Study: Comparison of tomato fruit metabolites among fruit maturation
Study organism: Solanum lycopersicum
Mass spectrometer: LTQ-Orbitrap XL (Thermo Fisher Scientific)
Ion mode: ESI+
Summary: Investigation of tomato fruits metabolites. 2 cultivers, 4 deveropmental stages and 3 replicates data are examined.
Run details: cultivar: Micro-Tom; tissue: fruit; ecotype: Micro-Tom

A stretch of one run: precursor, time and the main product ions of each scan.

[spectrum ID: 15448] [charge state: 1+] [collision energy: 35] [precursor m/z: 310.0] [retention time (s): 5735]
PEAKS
263.7 | 100; 283.8 | 65; 282.8 | 65; 307.7 | 31

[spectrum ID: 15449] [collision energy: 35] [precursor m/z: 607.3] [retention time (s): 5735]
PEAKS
606.9 | 100

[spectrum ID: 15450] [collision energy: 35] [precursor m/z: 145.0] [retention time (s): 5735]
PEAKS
144.5 | 100; 145.4 | 4

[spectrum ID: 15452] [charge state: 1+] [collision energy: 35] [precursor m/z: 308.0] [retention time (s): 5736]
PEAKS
289.9 | 100

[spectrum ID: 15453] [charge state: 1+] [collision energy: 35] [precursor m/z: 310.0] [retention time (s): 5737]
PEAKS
245.7 | 100

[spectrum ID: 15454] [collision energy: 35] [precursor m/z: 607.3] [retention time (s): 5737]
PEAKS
606.9 | 100

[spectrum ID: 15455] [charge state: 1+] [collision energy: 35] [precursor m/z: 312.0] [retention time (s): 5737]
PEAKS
270.8 | 100; 310.0 | 50; 279.9 | 26

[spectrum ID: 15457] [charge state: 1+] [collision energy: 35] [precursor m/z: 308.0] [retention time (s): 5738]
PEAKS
280.7 | 100; 261.3 | 67; 292.0 | 37

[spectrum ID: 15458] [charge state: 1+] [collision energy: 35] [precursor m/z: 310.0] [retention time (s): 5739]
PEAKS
309.6 | 100; 267.7 | 1

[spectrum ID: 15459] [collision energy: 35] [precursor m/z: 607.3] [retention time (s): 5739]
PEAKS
606.9 | 100

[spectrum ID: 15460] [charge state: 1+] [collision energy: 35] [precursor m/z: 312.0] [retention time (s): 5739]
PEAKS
294.0 | 100; 303.0 | 69

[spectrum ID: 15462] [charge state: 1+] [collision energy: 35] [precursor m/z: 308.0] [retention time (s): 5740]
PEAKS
290.7 | 100; 280.0 | 48
